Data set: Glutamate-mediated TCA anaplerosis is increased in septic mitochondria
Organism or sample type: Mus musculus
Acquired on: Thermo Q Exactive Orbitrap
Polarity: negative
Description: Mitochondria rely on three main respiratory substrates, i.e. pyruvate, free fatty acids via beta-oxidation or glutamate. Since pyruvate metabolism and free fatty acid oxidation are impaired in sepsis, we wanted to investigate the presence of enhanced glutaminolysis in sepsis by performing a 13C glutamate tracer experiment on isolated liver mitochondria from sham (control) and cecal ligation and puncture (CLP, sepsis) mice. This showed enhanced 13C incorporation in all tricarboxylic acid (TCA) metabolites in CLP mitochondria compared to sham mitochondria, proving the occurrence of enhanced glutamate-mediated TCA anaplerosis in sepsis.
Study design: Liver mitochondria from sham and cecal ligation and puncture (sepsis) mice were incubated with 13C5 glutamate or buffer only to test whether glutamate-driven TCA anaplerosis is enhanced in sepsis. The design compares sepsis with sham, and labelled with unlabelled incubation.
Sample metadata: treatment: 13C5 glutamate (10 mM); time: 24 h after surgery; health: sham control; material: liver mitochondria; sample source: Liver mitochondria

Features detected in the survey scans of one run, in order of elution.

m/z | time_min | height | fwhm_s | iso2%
455.330 | 31.10 | 2.2e6 | 8 | 5
225.187 | 31.11 | 2.6e6 | 13 | -
599.361 | 31.12 | 5.9e5 | 5 | -
554.529 | 31.12 | 3.3e5 | 11 | -
277.182 | 31.12 | 2.2e5 | 6 | -
597.306 | 31.14 | 9.6e5 | 6 | 8
443.387 | 31.15 | 2.2e5 | 8 | -
323.170 | 31.16 | 3.9e5 | 7 | -
345.245 | 31.19 | 8.3e5 | 6 | -
270.253 | 31.19 | 3.5e5 | 22 | -
269.261 | 31.20 | 6.7e5 | 9 | -
415.308 | 31.21 | 4.5e6 | 14 | 3
582.380 | 31.21 | 1.2e6 | 130 | -
391.264 | 31.21 | 2.0e5 | 17 | -
269.250 | 31.22 | 1.7e6 | 22 | -
428.351 | 31.22 | 6.4e5 | 8 | -
425.259 | 31.22 | 2.9e5 | 6 | -
150.002 | 31.23 | 2.3e5 | 9 | -
213.187 | 31.24 | 2.5e6 | 7 | -
368.330 | 31.24 | 5.5e5 | 8 | -
407.330 | 31.24 | 2.1e5 | 9 | -
559.306 | 31.25 | 3.9e5 | 5 | -
220.148 | 31.26 | 4.3e5 | 8 | -
367.233 | 31.26 | 3.5e5 | 14 | -
321.245 | 31.27 | 4.7e5 | 6 | -
526.461 | 31.28 | 5.9e5 | 16 | -
417.212 | 31.28 | 5.1e5 | 15 | -
301.167 | 31.28 | 3.2e5 | 7 | -
331.269 | 31.30 | 9.1e5 | 2 | -
583.383 | 31.31 | 3.5e5 | 127 | -
316.148 | 31.31 | 2.7e5 | 10 | -
295.229 | 31.33 | 6.0e5 | 7 | -
346.251 | 31.33 | 2.7e5 | 6 | -
415.356 | 31.34 | 2.3e6 | 8 | 4
417.335 | 31.34 | 8.0e5 | 9 | -
225.198 | 31.34 | 2.6e5 | 10 | -
299.271 | 31.34 | 2.1e5 | 11 | -
257.224 | 31.34 | 2.0e5 | 8 | -
539.354 | 31.37 | 2.9e5 | 10 | -
535.306 | 31.38 | 6.1e5 | 6 | -
